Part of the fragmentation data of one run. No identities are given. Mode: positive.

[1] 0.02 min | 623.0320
289.944:7 331.952:9 351.960:8 393.970:21 413.974:12 415.970:16 455.987:21 457.982:6 475.992:20 477.988:35 540.005:100 541.012:10 558.016:35 623.032:97

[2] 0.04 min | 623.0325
289.940:6 331.954:9 351.961:10 393.971:24 413.977:13 415.970:14 455.984:16 457.986:7 475.992:23 477.989:38 540.006:100 541.012:11 558.019:32 623.030:85

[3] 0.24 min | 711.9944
106.953:7 158.965:17 174.937:9 226.953:100 227.952:6 242.924:27 294.934:8 362.930:35 378.892:8 430.914:19 498.898:8 622.032:37 623.042:8 644.012:11

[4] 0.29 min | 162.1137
102.067:7 102.095:100 103.023:21 103.043:72 103.100:16 117.064:10 118.067:7 123.065:17 130.058:6 132.083:6 147.047:6 147.067:10 149.069:10 162.114:94

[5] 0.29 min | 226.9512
98.064:4 100.043:5 107.054:5 114.061:11 114.096:13 126.089:5 127.056:4 127.075:7 139.072:15 142.089:100 143.089:4 154.119:4 170.080:4 195.096:19

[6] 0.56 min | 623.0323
289.944:7 331.953:14 351.959:9 393.970:26 413.977:18 415.969:16 455.990:20 457.983:7 475.993:27 477.989:42 540.008:100 541.010:15 558.019:33 623.030:90

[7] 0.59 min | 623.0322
289.941:7 331.952:13 351.958:12 393.969:24 413.972:15 415.972:16 455.986:25 475.992:23 477.986:39 478.990:7 540.004:92 541.006:11 558.017:32 623.032:100

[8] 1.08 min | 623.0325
289.943:7 290.927:6 331.956:9 351.959:10 393.971:21 413.977:15 415.971:17 455.988:20 475.994:25 477.988:41 540.006:100 541.010:13 558.017:36 623.033:92

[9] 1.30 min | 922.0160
257.051:4 298.074:7 301.129:5 622.031:4 677.989:4 922.018:100

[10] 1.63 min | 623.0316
289.942:9 331.955:12 351.958:9 393.968:25 413.975:16 415.972:16 455.988:23 457.981:7 475.993:26 477.990:36 540.006:100 541.008:12 558.017:36 623.032:98

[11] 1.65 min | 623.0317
289.941:7 331.954:12 351.963:9 393.970:22 413.973:15 415.971:15 455.988:20 457.985:7 475.994:24 477.988:42 540.006:100 541.010:12 558.018:34 623.033:91

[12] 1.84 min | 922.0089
211.102:5 622.286:5 678.005:5 725.481:5 789.989:5 790.025:7 922.014:100

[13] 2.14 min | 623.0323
289.939:6 331.953:12 351.959:9 393.971:23 413.976:15 415.971:15 455.987:21 457.986:8 475.992:21 477.989:41 540.006:100 541.008:13 558.016:34 623.032:94

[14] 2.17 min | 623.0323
289.944:8 331.951:12 351.960:9 393.970:22 413.977:16 415.975:14 455.988:19 457.983:7 475.993:26 477.987:37 540.005:100 541.010:12 558.019:34 623.032:88

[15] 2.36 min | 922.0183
242.056:5 564.858:5 622.327:5 644.028:11 677.956:6 922.013:100

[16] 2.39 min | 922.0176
292.817:5 326.104:5 789.999:7 922.023:100

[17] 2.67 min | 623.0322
289.943:7 331.954:11 351.956:6 393.968:22 413.976:11 415.968:14 455.987:19 457.984:6 475.994:20 477.989:41 540.005:100 541.008:14 558.014:33 623.031:94

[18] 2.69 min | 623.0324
289.943:8 331.953:13 351.957:10 393.971:22 413.978:14 415.970:16 455.985:22 457.988:6 475.993:24 477.989:41 540.006:100 541.003:11 558.016:33 623.032:95

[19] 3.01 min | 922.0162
104.107:5 214.080:5 387.052:6 422.081:5 543.945:5 695.151:5 744.469:5 922.011:100

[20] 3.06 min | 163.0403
105.040:5 107.017:3 115.010:4 120.046:17 121.027:15 133.025:4 135.047:3 138.056:100

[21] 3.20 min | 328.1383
118.067:9 144.049:18 150.056:36 151.076:9 158.057:12 162.055:20 174.057:11 178.034:8 178.089:100 179.094:9 190.085:18 228.067:10 249.951:10 277.098:10

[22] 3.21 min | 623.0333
289.943:7 331.953:13 351.957:9 393.970:24 413.977:16 415.970:15 455.988:19 457.984:6 475.997:24 477.989:36 540.005:100 541.012:13 558.019:35 623.031:93

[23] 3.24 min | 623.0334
289.943:10 331.954:12 351.961:9 393.967:22 413.977:16 415.971:14 455.988:22 457.981:8 475.993:23 477.990:41 540.006:100 541.009:15 558.016:35 623.032:86

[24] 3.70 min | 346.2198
97.106:16 121.104:21 139.113:100 144.104:24 151.077:27 157.127:20 167.108:19 185.121:23 203.127:37 231.026:19 241.142:15 269.139:16 287.145:13 346.216:48

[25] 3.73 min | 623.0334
289.945:8 331.953:15 351.961:8 393.971:25 413.977:16 415.974:15 455.987:22 457.981:7 475.993:23 477.989:42 540.005:100 541.006:16 558.018:33 623.032:90

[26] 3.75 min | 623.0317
289.942:6 331.951:14 351.959:9 393.968:22 413.978:16 415.970:15 455.988:20 457.987:5 475.993:26 477.989:40 540.005:100 541.006:12 558.016:33 623.032:97

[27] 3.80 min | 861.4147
255.208:2 279.212:4 297.216:5 298.224:2 313.212:3 315.229:11 316.233:4 333.148:2 333.241:100 334.242:25 335.240:3 351.248:3 411.185:3 413.204:2

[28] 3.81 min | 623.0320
289.943:7 331.953:12 351.959:9 393.968:24 413.975:14 415.973:14 455.988:21 457.985:6 475.993:24 477.989:40 540.006:100 541.008:12 558.017:34 623.032:93

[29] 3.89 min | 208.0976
95.072:3 106.066:3 110.063:9 120.046:10 134.062:34 135.065:3 138.054:9 152.072:22 153.079:2 162.010:3 162.057:100 163.062:7 180.070:2

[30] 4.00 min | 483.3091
119.087:32 145.101:53 159.116:54 173.135:56 185.133:32 187.149:33 199.148:38 201.163:70 219.175:40 245.157:39 251.180:35 253.196:50 367.297:71 385.307:100

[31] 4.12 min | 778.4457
367.297:39 368.302:12 385.308:100 386.312:28 387.316:5 403.319:93 404.322:28 421.329:22 422.333:6 439.340:16 440.344:5 465.266:6 483.276:18 484.280:5

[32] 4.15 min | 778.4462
367.297:38 368.301:12 385.308:100 386.312:29 403.318:97 404.322:29 405.326:4 421.329:23 422.332:7 439.340:16 440.344:5 465.266:6 483.275:18 484.281:6

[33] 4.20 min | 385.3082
145.103:60 159.118:49 161.134:41 171.118:43 173.134:54 185.133:44 187.148:54 201.165:44 213.167:43 215.179:49 253.193:75 281.227:76 367.297:100 385.305:52

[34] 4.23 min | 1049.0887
385.307:58 403.320:100 404.325:28 421.331:44 439.340:57 443.312:43 483.275:32 536.327:29 541.280:92 542.284:31 877.676:44 878.683:35 957.640:37 979.623:41

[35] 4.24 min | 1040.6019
367.298:37 368.301:12 385.308:100 386.312:31 403.318:94 404.322:30 421.328:29 422.332:10 439.339:28 440.343:10 483.275:14 877.677:21 878.680:13 957.635:7

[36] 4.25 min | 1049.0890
385.308:71 403.320:100 404.320:29 421.330:45 439.340:65 443.312:41 483.278:35 536.322:30 541.281:100 877.676:50 878.684:29 957.634:42 958.645:28 979.618:37

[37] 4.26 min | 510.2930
213.165:9 215.179:7 253.197:19 257.193:6 271.206:8 281.223:8 349.284:9 367.298:70 368.301:20 385.231:8 385.307:100 386.313:24 403.318:30 404.323:9

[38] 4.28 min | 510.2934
147.119:7 149.134:6 213.163:7 215.181:9 253.194:28 254.193:8 281.228:7 349.289:8 367.297:71 368.304:22 385.307:100 386.310:21 403.317:40 404.318:9

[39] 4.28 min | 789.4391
367.298:38 368.300:11 385.308:94 386.314:29 403.320:82 404.324:25 421.330:27 439.340:25 443.312:100 444.312:24 461.324:60 462.325:16 483.277:11 541.281:40

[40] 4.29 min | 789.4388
367.299:30 385.309:86 386.311:27 403.318:77 404.319:21 421.329:25 439.339:28 443.312:100 444.314:25 461.323:52 462.326:15 483.274:12 541.278:34 542.283:12

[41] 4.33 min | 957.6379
253.195:5 323.276:5 349.292:5 367.301:39 368.296:11 385.307:100 386.310:23 403.320:58 404.281:6 404.314:13 421.255:4 421.320:15 439.298:5 439.343:16

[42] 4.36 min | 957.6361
129.079:4 253.179:5 257.187:5 349.293:5 367.296:44 368.301:13 385.310:100 386.306:25 403.243:6 403.321:64 404.317:16 421.327:18 439.336:19 440.339:5

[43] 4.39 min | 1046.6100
385.309:72 403.318:100 404.321:32 421.331:47 439.342:54 443.312:35 483.275:30 536.324:35 541.280:96 542.285:31 877.674:50 957.633:47 979.618:46 980.623:28

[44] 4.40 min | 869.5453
253.194:4 297.219:6 315.232:5 349.290:4 367.297:44 368.302:15 385.308:100 386.312:27 387.315:5 403.319:62 404.321:15 421.328:9 439.341:7 483.275:4

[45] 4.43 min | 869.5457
253.195:6 297.221:11 315.236:6 349.287:8 367.295:46 368.306:15 385.309:100 386.316:28 387.309:7 403.318:81 404.325:21 421.329:12 439.334:9 483.276:6

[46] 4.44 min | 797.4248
367.298:57 368.303:21 385.306:100 386.309:36 403.320:59 404.324:26 421.331:14 439.342:12 443.312:26 461.324:14 483.274:11 541.278:17 557.252:20 575.247:12

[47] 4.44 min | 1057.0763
385.308:70 403.316:78 404.329:25 421.330:38 439.340:61 443.314:28 456.364:26 483.276:40 536.323:100 537.331:31 541.280:93 542.290:23 957.629:30 979.625:30

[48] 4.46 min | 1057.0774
367.296:24 385.309:60 386.309:22 403.320:85 421.330:41 439.340:58 443.311:51 461.322:24 483.279:35 536.326:88 537.332:27 541.281:100 542.283:27 979.615:34

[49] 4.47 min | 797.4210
367.298:46 368.302:10 385.307:100 386.312:30 403.319:60 404.317:19 421.332:13 439.343:12 443.311:38 461.322:18 483.279:11 541.282:18 542.284:10 557.243:9

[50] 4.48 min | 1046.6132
385.309:71 403.318:100 404.323:32 421.331:43 439.340:63 443.313:49 483.276:35 536.323:29 541.277:94 545.377:31 877.679:58 957.636:45 958.640:32 979.614:38

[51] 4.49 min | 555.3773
107.088:11 123.058:100 124.041:15 137.050:12 147.119:11 184.075:37 199.144:13 253.198:21 271.200:16 281.214:11 361.290:12 379.295:26 539.240:24 555.379:98

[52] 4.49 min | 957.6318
365.280:11 367.298:57 368.305:19 383.284:13 385.308:100 386.310:34 401.268:10 401.302:15 403.317:74 404.326:26 419.312:21 421.328:24 422.338:10 439.348:16

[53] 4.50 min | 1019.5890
349.291:7 367.297:44 368.302:13 385.308:100 386.308:25 403.320:74 404.323:18 421.328:16 439.329:11 464.283:56 465.283:26 466.285:8 482.294:12 483.277:20

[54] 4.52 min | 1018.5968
367.297:7 385.307:18 386.311:5 403.318:13 404.323:4 421.330:3 464.281:100 465.283:31 466.280:10 482.290:18 483.287:9 484.283:3 500.303:5

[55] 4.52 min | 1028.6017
385.307:22 403.319:42 404.320:11 421.328:12 439.340:15 464.282:100 465.279:37 466.277:11 482.293:56 483.280:40 484.285:12 500.305:28 501.302:11 877.674:11

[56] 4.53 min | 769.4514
367.298:21 368.302:7 385.309:54 386.308:18 403.319:47 404.321:13 421.329:8 443.314:6 464.280:100 465.281:38 466.274:12 482.292:13 483.279:22 522.283:6

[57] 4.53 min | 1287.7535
385.308:27 403.320:38 464.280:100 465.278:41 482.292:100 483.283:75 484.284:26 500.302:72 501.290:24 938.640:27 939.638:25 957.635:26 1018.592:31 1019.596:18

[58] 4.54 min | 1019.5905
349.286:6 367.297:18 385.309:92 386.312:26 403.319:68 404.324:20 421.330:8 464.281:100 465.271:58 466.274:19 467.272:5 482.292:16 483.276:47 484.282:12

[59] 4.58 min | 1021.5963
355.298:6 373.309:6 399.324:64 400.327:20 415.319:8 417.334:100 418.338:29 435.255:14 435.344:7 453.265:17 479.280:16 497.290:29 498.295:9 533.312:7

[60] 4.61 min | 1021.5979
355.298:5 399.324:72 400.328:23 417.334:100 418.338:27 435.255:10 435.346:5 453.265:12 479.280:19 480.283:5 497.292:27 498.294:9 515.302:5 533.315:8

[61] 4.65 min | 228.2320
95.090:1 102.096:1 142.162:2 143.161:1 184.211:1 197.045:3 198.051:1 211.056:3 211.173:1 212.065:14 213.070:2 228.233:100

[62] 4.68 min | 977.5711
337.287:37 338.291:10 355.298:51 356.301:13 373.309:40 374.311:11 435.254:100 436.258:27 437.256:8 453.265:87 454.267:24 455.267:7 461.336:6 817.657:7

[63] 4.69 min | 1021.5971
367.297:23 369.313:28 381.313:24 385.307:34 399.323:95 400.326:24 403.319:25 417.334:100 418.337:31 435.254:40 453.266:41 467.283:23 479.279:21 497.289:39

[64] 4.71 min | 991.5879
337.287:40 351.303:74 355.297:55 369.313:100 370.317:27 373.310:43 387.325:40 435.256:89 436.260:29 449.270:84 450.273:27 453.266:80 467.281:85 468.286:24

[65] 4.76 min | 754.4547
253.195:6 351.303:86 352.305:23 369.314:81 370.317:23 371.321:4 387.323:27 388.328:8 449.270:100 450.274:32 451.272:9 467.280:82 468.282:25 469.284:8

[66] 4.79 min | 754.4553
253.195:6 351.303:94 352.307:24 369.313:77 370.316:23 387.324:28 388.327:10 405.333:3 449.271:100 450.274:30 451.271:9 467.282:83 468.284:24 469.281:7

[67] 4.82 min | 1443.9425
369.315:31 385.309:76 387.323:26 403.319:99 404.319:33 421.328:62 437.327:68 439.341:100 467.281:75 468.288:24 861.683:42 925.644:31 941.646:58 942.646:35

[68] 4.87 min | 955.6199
351.305:30 352.305:8 369.313:34 370.320:9 381.275:9 387.321:12 399.288:100 400.291:26 417.299:73 418.301:21 449.271:37 450.274:10 467.280:25 468.282:9

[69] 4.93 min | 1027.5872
256.262:82 257.267:11 351.303:9 369.312:12 370.315:7 387.324:6 403.319:6 427.317:100 428.319:31 445.328:33 446.331:13 449.269:8 467.284:9 525.287:15

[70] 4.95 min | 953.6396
253.194:14 351.303:13 361.286:21 369.314:13 379.298:97 380.301:30 397.309:100 398.312:32 415.319:46 416.324:15 449.269:14 467.277:13 487.302:41 488.306:15

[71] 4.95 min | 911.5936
351.303:82 352.308:25 355.262:100 369.314:94 370.317:26 373.272:89 379.296:49 387.323:45 397.308:46 415.317:24 449.270:96 450.275:30 467.282:74 468.285:24

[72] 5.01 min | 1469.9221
369.316:32 387.325:34 429.299:74 430.300:19 431.312:37 467.282:100 468.286:25 887.663:37 888.666:22 889.674:25 925.646:32 967.625:30 968.631:19 969.634:25

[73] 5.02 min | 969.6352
351.302:39 369.314:49 387.322:23 393.277:17 411.287:65 412.289:21 413.302:100 414.307:27 429.297:81 430.302:28 431.314:100 432.316:31 449.270:47 467.282:42

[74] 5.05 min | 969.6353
351.302:25 369.313:37 387.325:16 393.275:23 411.288:79 412.289:20 413.303:78 414.306:20 429.298:100 430.300:34 431.314:75 432.317:22 449.270:29 467.281:32

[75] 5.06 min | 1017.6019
256.262:84 351.303:55 369.313:100 370.320:29 381.311:27 385.305:27 387.325:55 427.316:88 445.330:34 449.270:52 461.269:26 467.281:85 468.284:29 479.279:41

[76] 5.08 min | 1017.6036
256.264:56 351.303:61 369.314:100 370.313:24 385.308:26 387.324:60 403.320:24 427.316:98 428.320:33 445.329:33 449.271:52 467.280:74 468.283:30 479.280:22

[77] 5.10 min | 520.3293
104.110:13 184.075:87 213.165:13 215.177:13 253.196:25 255.211:13 256.262:17 281.225:14 351.302:100 352.311:21 367.299:18 369.315:73 370.318:20 385.309:29

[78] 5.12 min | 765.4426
351.307:40 352.308:12 369.314:45 370.320:12 385.304:14 387.320:19 413.301:13 427.317:100 428.320:28 445.324:25 449.271:36 450.277:15 467.281:46 468.283:13

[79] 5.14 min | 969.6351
351.303:22 369.314:39 370.317:9 387.324:19 411.289:7 413.303:87 414.307:28 429.299:10 431.313:100 432.317:27 449.270:28 450.270:7 467.281:36 468.285:10

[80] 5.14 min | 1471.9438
369.314:32 387.326:31 413.305:20 431.315:82 432.317:20 449.268:15 467.280:100 468.284:25 871.660:14 889.681:31 890.685:17 925.646:22 969.636:22 1005.610:13

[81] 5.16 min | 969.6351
351.302:36 369.312:61 370.318:19 387.325:33 395.291:22 411.287:23 413.303:100 414.308:32 429.299:30 431.311:99 432.318:27 449.272:37 467.281:50 468.288:15

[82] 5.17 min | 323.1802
105.074:5 111.052:4 119.085:4 131.089:4 143.089:4 147.118:6 149.105:6 159.096:5 159.116:4 184.081:4 231.205:4 262.223:4 321.202:5 323.180:100

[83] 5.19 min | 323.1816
105.073:6 110.050:7 119.087:6 137.108:6 151.102:6 166.119:6 191.138:7 192.140:8 197.135:14 215.147:11 223.117:7 247.176:9 295.166:6 323.181:100

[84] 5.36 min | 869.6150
253.194:4 335.271:3 363.268:4 381.277:100 382.280:26 383.285:5 399.287:42 400.292:12

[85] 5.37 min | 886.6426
253.194:5 363.262:4 381.278:100 382.281:28 383.283:5 397.308:5 399.288:75 400.290:18 415.318:4 417.303:4 452.334:44 453.275:4 453.333:12 457.284:8

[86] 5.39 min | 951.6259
365.320:8 381.278:66 382.277:15 383.326:18 399.289:41 400.286:12 401.338:35 402.342:12 459.346:9 463.285:100 464.288:27 465.272:8 481.296:99 482.303:26

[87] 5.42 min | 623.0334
284.295:21 289.943:9 331.952:11 351.960:8 393.971:24 413.979:13 415.972:15 455.990:22 475.993:26 477.988:38 540.005:100 541.005:12 558.015:31 623.032:97

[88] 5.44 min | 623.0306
284.296:15 331.952:14 351.960:10 393.968:23 413.976:16 415.971:12 455.989:25 457.986:9 475.991:22 477.988:43 540.005:100 541.010:14 558.018:39 623.032:86

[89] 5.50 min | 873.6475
365.283:10 367.297:22 381.281:5 383.292:100 384.296:30 385.305:30 386.312:8 399.293:5 401.304:71 402.307:18 403.316:10 421.331:6 438.355:6 454.352:11

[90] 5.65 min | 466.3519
95.090:8 145.103:10 147.119:11 159.117:11 213.165:15 227.179:7 253.192:16 254.202:10 255.209:16 351.302:14 395.293:100 396.292:36 397.302:7 413.309:9

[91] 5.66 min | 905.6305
395.292:100 396.298:28 397.304:9 403.273:43 404.282:16 405.273:13 413.299:54 414.308:22 421.286:25 422.291:8 457.325:16 459.308:11 471.306:75 472.311:21

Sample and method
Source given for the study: animalia
Acquired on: maXis
Preparation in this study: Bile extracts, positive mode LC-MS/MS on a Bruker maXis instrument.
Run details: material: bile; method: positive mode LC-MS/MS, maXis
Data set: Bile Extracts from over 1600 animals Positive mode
